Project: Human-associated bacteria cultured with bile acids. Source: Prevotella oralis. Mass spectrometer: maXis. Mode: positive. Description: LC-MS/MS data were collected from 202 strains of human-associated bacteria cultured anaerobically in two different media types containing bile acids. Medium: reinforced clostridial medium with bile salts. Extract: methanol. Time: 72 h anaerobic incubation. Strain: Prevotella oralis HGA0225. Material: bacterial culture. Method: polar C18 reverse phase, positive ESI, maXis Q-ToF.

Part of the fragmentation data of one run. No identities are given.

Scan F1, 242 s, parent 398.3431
112.9907;69, 131.0012;52, 149.0142;76, 180.9337;52, 218.9363;57, 235.1130;61, 262.8633;54, 270.0048;56, 352.9523;53, 398.3430;1000

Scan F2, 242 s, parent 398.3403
98.0951;65, 115.9606;102, 137.9683;60, 148.0267;60, 188.9579;61, 222.9387;71, 302.9769;62, 309.9527;95, 330.9311;58, 398.3437;1000

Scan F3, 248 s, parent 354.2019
112.9939;101, 134.9241;112, 199.1510;84, 206.9265;101, 233.1909;1000, 234.1930;86, 257.0623;93, 264.8305;84, 302.8218;110, 310.9061;89

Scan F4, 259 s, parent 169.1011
84.9591;1000, 86.0953;100, 88.9806;82, 102.9672;132, 104.0576;87, 117.0781;93, 121.0871;97, 125.0962;63, 148.0201;99, 160.9249;63

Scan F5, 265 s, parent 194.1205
85.9452;72, 107.0491;413, 110.9754;70, 112.9981;107, 135.0441;1000, 136.0492;135, 142.9890;94, 151.0831;99, 152.9533;71, 194.1214;94

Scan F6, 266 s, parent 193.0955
79.0548;72, 100.0212;74, 107.0512;551, 107.9309;158, 135.0455;1000, 137.0042;115, 145.0714;126, 146.9949;69, 149.0486;100, 157.0133;87

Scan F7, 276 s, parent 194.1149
77.0052;79, 107.0505;921, 108.0507;79, 110.1115;71, 122.9964;111, 135.0464;1000, 135.8800;73, 136.0483;422, 151.0631;81, 178.1370;68

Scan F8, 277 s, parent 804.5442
272.9762;88, 411.1623;128, 432.8332;110, 485.2464;95, 587.2076;88, 628.6340;115, 643.3401;103, 733.8279;98, 788.1298;108, 804.5441;1000

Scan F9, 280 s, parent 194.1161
84.9591;68, 107.0478;434, 112.1104;95, 118.9996;97, 127.9438;107, 133.0633;83, 135.0451;1000, 136.0457;105, 137.0515;81, 153.1400;73

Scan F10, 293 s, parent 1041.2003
355.2647;298, 373.2759;552, 623.4089;139, 632.4131;1000, 632.9135;666, 633.4133;252, 817.5845;251, 818.5854;120, 855.5287;519, 856.5336;293

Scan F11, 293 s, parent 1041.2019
355.2667;292, 373.2754;588, 374.2776;184, 623.4072;206, 632.4136;1000, 632.9134;746, 633.4136;477, 817.5831;283, 855.5276;781, 856.5336;377

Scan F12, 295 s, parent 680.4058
225.1656;101, 355.2645;1000, 356.2697;215, 373.2729;404, 401.2638;109, 447.2438;150, 465.2486;297, 483.2664;102, 643.3912;103, 651.8859;172

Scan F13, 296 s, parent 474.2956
355.2626;830, 356.2671;314, 417.2401;152, 431.2790;1000, 432.2779;248, 433.2816;117, 447.2450;502, 448.2456;103, 465.2540;532, 466.2526;235

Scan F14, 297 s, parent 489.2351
80.9487;384, 90.9761;226, 95.0853;211, 429.2344;186, 431.2750;865, 432.2790;226, 447.2407;818, 453.2549;701, 465.2535;1000, 483.2586;386

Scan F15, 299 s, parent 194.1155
97.0054;90, 103.0562;56, 107.0513;513, 113.9868;74, 135.0439;1000, 136.0463;125, 152.9280;63, 169.1319;55, 180.0636;59, 182.0050;88

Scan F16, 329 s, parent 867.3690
128.9528;65, 262.9316;57, 288.9156;51, 437.1949;145, 453.1685;1000, 454.1698;334, 455.1677;256, 456.1694;96, 492.8507;67, 512.7737;53

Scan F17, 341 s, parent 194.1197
91.0542;110, 92.9009;63, 97.9468;62, 107.0503;1000, 108.0526;65, 123.0777;65, 135.0443;974, 149.0166;81, 169.0516;73, 194.1197;96

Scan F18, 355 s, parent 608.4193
339.2669;41, 357.2797;1000, 358.2834;270, 403.2673;53, 412.2707;43, 431.2477;125, 449.2580;243, 450.2634;59, 467.2707;111, 468.2722;54

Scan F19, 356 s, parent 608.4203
339.2706;44, 357.2799;1000, 358.2816;261, 359.2873;60, 412.2720;45, 431.2486;145, 449.2592;208, 450.2646;62, 467.2682;157

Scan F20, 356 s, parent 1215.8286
431.2548;50, 437.2635;73, 823.5392;1000, 824.5421;504, 825.5446;181, 829.5538;130

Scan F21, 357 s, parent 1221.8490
437.2660;465, 438.2695;158, 823.5388;58, 824.5408;195, 825.5436;220, 826.5536;49, 827.5358;48, 829.5565;1000, 830.5622;526, 831.5660;165

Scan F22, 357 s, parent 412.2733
135.1177;171, 147.1150;134, 167.1100;180, 209.1602;85, 221.1567;147, 229.2005;106, 339.2634;110, 357.2795;1000, 358.2863;403, 395.2291;160

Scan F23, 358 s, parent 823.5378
415.2885;107, 431.2590;153, 437.2634;202, 449.2665;79, 450.2643;88, 467.2717;147, 627.4037;114, 627.8951;94, 628.3994;123, 823.5422;1000

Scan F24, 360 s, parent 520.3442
104.1081;168, 184.0723;467, 431.2470;1000, 449.2654;715, 450.2692;251, 459.2659;160, 467.2684;525, 468.2729;273, 471.2547;170, 477.2563;346

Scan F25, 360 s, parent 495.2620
217.1983;135, 220.9346;128, 242.8758;145, 245.1043;101, 254.0234;114, 432.2668;101, 437.2656;1000, 438.2697;242, 449.2500;133, 467.2754;116

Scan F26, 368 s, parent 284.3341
97.9909;58, 105.0715;99, 135.9924;56, 136.0988;136, 139.0173;56, 152.9445;66, 153.1410;85, 201.0061;70, 204.1263;99, 284.3349;1000

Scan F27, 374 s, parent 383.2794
97.9931;62, 115.9604;59, 161.1338;58, 196.9512;75, 209.1209;83, 243.1353;98, 247.0204;58, 276.1125;85, 317.2033;125, 383.2759;1000

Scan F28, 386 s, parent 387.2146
106.0658;766, 107.0694;212, 128.9567;228, 150.0560;1000, 151.0596;234, 152.0617;98, 184.8936;127, 225.0861;132, 282.1797;94, 371.1986;161

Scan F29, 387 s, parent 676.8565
158.9649;276, 161.0146;102, 200.9537;1000, 210.0752;109, 272.2015;96, 336.9217;164, 338.3415;225, 343.9753;112, 407.1494;148, 495.2648;105

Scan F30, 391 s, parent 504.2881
81.0699;88, 184.8876;201, 199.0792;84, 211.1291;274, 237.1024;1000, 252.8781;111, 255.1156;188, 256.1156;81, 311.1741;529, 502.3357;105

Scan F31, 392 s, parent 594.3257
151.0409;127, 184.8917;213, 200.9538;154, 252.8792;149, 342.0438;138, 342.1405;138, 490.2986;120, 591.4174;371, 592.4286;120, 594.3253;1000

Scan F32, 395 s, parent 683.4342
128.9558;75, 144.9303;58, 280.2218;54, 311.2620;48, 377.2499;51, 413.8038;53, 416.7666;58, 500.1519;97, 644.2020;48, 683.4346;1000

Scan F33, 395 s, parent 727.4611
200.9589;71, 212.0548;76, 252.8797;106, 292.9659;65, 346.9332;80, 369.1714;70, 456.8294;95, 593.0699;73, 724.4716;73, 727.4621;1000

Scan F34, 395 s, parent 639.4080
184.8953;66, 226.9551;121, 230.1216;66, 230.9748;69, 323.1747;69, 349.1252;78, 426.2174;84, 455.0052;75, 540.1821;79, 639.4134;1000

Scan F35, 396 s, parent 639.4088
107.9670;31, 127.0378;31, 158.9645;94, 223.1251;33, 238.9313;39, 281.0892;43, 306.8118;30, 331.1847;49, 433.3069;32, 639.4117;1000

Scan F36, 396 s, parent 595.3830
81.0708;47, 184.8871;51, 185.8929;56, 226.9466;40, 252.8761;66, 320.8654;56, 334.1674;55, 592.4366;42, 592.5709;43, 595.3833;1000

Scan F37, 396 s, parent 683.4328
135.0031;59, 144.0795;64, 185.8896;48, 346.2505;45, 349.2614;51, 455.1541;45, 546.3523;44, 619.0016;51, 638.3328;47, 683.4354;1000

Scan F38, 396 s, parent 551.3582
90.9751;48, 126.1404;48, 164.0884;58, 171.0583;51, 287.1471;46, 437.2581;98, 453.0278;40, 548.4909;43, 549.3572;46, 551.3563;1000

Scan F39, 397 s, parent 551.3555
80.9477;54, 197.0842;40, 210.0576;51, 211.0906;38, 345.2393;122, 460.2322;44, 465.2397;83, 525.2845;44, 549.3525;46, 551.3562;1000

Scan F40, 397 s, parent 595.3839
184.8883;156, 229.1590;50, 252.8751;48, 320.8594;89, 331.1754;41, 336.9286;44, 362.9352;42, 562.8474;44, 592.3478;67, 595.3834;1000

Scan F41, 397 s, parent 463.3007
90.9767;122, 134.0180;72, 184.8912;140, 223.1021;101, 239.0858;72, 252.8739;70, 255.1106;72, 331.1959;70, 393.2395;70, 463.3029;1000

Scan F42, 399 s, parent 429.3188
90.9766;845, 133.1009;50, 135.0292;50, 150.0544;54, 156.9506;93, 158.9646;306, 226.9520;64, 261.1347;61, 385.1750;64, 429.3184;1000

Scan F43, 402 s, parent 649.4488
106.9671;113, 128.9521;97, 158.9650;102, 310.8418;93, 312.8404;102, 437.2630;104, 477.2040;97, 646.5093;118, 647.4637;251, 649.4544;1000

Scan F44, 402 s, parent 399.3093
125.0018;86, 129.0215;86, 130.0225;69, 150.0576;73, 197.0412;73, 229.1879;80, 306.1740;78, 310.3190;83, 311.2940;131, 399.3071;1000

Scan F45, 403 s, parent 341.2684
80.0583;92, 97.1045;96, 100.0763;92, 101.0797;149, 105.0323;92, 112.1232;112, 135.1165;147, 173.1120;108, 298.3492;110, 341.2655;1000

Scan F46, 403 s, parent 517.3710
106.9518;66, 184.8911;82, 216.9248;72, 242.8472;107, 243.9640;64, 274.2754;81, 285.2686;84, 315.1828;63, 476.0468;70, 517.3752;1000

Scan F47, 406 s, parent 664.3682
200.9527;81, 322.8701;73, 346.7989;96, 353.1327;69, 388.8510;95, 546.3032;95, 621.3620;86, 660.1873;67, 662.3947;78, 664.3658;1000

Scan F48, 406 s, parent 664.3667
90.9767;71, 136.0626;72, 179.0603;51, 184.8894;49, 226.9544;60, 252.8783;73, 546.3077;73, 608.3027;40, 646.3587;41, 664.3672;1000

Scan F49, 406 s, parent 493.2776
83.0594;150, 123.1162;93, 147.0812;85, 153.0502;83, 185.8954;118, 297.2946;83, 396.0934;93, 409.2262;120, 437.2090;77, 493.2762;1000

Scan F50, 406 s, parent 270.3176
88.0787;75, 93.0706;84, 106.0838;75, 124.0894;59, 179.1562;56, 186.2210;161, 189.1141;76, 208.1031;70, 254.2471;122, 270.3167;1000

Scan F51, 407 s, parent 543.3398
184.8891;110, 200.9524;254, 232.1360;97, 256.2628;85, 311.3003;85, 320.8653;54, 407.2404;1000, 408.2467;320, 540.5540;69, 543.3452;620

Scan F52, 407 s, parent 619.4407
125.9910;121, 331.9525;128, 393.9745;240, 415.9729;155, 455.9895;209, 475.9981;294, 477.9894;554, 540.0052;1000, 558.0156;311, 619.4407;367

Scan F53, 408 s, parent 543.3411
200.9531;216, 232.1273;45, 407.2416;1000, 408.2478;345, 409.2455;63, 474.2816;57, 476.2970;248, 477.3063;104, 487.2786;53, 543.3413;552

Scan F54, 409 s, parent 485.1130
80.9470;105, 83.0844;90, 103.0381;107, 319.0700;80, 362.2271;117, 437.2621;180, 455.2898;85, 467.1037;90, 483.2694;92, 485.1158;1000

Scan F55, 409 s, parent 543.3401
200.9526;177, 232.1272;48, 283.2670;45, 311.2998;45, 407.2413;1000, 408.2455;226, 476.2983;366, 477.3039;82, 543.3392;377

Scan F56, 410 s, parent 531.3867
83.0596;190, 90.9796;53, 200.9561;93, 226.9529;78, 283.2673;93, 528.5298;86, 529.2783;60, 529.3267;107, 529.3701;72, 531.3826;1000

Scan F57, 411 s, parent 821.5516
158.9672;126, 174.9518;133, 226.9519;253, 233.1723;117, 242.9377;186, 283.2759;115, 378.9171;111, 501.1425;133, 596.9317;137, 821.5458;1000

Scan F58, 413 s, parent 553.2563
83.0579;132, 216.9297;84, 226.9509;56, 419.1691;73, 488.2933;111, 490.3106;47, 550.5872;82, 550.6340;404, 551.6313;503, 553.2555;1000

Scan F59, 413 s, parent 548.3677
83.0600;1000, 140.9792;438, 252.8812;402, 298.3569;468, 347.7983;604, 507.5040;426, 545.3607;402, 545.3964;858, 546.3562;402, 546.4200;456

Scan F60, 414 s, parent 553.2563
80.9463;25, 83.0609;93, 90.9762;99, 214.9799;29, 399.2563;32, 405.1749;25, 419.1855;58, 550.6304;513, 551.6345;161, 553.2574;1000

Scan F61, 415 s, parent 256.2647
85.0620;73, 88.0746;182, 95.0909;63, 137.0966;65, 145.1380;68, 147.1168;76, 174.0891;68, 174.1117;60, 186.1950;80, 256.2661;1000

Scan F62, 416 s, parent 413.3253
119.0881;106, 121.1024;81, 137.0556;69, 327.2248;67, 331.2101;70, 347.0970;70, 386.1498;62, 411.1556;63, 411.3144;89, 413.3242;1000

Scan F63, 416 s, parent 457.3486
119.0010;40, 135.0781;34, 136.0748;42, 184.8908;228, 185.8960;36, 221.1154;53, 253.9677;37, 261.1269;39, 455.3231;56, 457.3504;1000

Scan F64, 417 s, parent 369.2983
97.0664;46, 100.0746;31, 168.9743;28, 184.8883;49, 213.1095;32, 218.8198;43, 267.0519;34, 267.3252;65, 291.1883;32, 369.2974;1000

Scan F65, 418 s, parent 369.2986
81.0718;41, 128.9498;25, 184.8877;113, 203.9086;24, 271.1702;32, 285.3017;29, 295.1572;28, 337.1635;25, 367.6603;28, 369.2975;1000

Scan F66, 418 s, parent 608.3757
158.9631;53, 200.9532;1000, 336.9277;242, 337.9277;40, 347.2229;46, 407.2380;56, 608.3763;797

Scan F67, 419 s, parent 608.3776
158.9648;42, 200.9538;1000, 201.9553;62, 336.9265;354, 337.9284;54, 404.9148;133, 407.2417;68, 605.4187;49, 606.4223;73, 608.3755;602

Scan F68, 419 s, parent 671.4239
90.9757;70, 158.9680;99, 226.9536;187, 264.9253;68, 362.9414;62, 615.3691;99, 616.3763;66, 669.3170;67, 669.4116;154, 671.4225;1000

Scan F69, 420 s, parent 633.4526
90.9762;149, 158.9647;256, 226.8790;76, 226.9520;865, 294.8593;114, 295.8680;85, 362.8590;107, 362.9410;80, 601.8953;83, 633.4540;1000

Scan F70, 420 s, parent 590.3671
158.9650;172, 166.0952;298, 184.8921;310, 252.8755;413, 279.1578;840, 280.1590;165, 320.8597;422, 407.2502;519, 453.2739;184, 590.3666;1000

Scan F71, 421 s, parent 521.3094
184.8863;30, 235.1661;24, 275.0993;23, 409.1755;27, 435.2231;36, 436.2642;24, 455.2531;23, 465.2461;160, 467.2710;49, 521.3081;1000

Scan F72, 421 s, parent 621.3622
393.9719;139, 413.9790;114, 415.9776;70, 455.9882;165, 475.9952;83, 477.9892;232, 521.3112;115, 540.0054;505, 558.0198;203, 621.3613;1000

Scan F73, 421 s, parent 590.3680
151.0747;188, 252.8790;273, 266.1501;223, 279.1563;1000, 280.1591;116, 340.1602;111, 385.2817;107, 407.2419;342, 521.3123;157, 523.3186;251
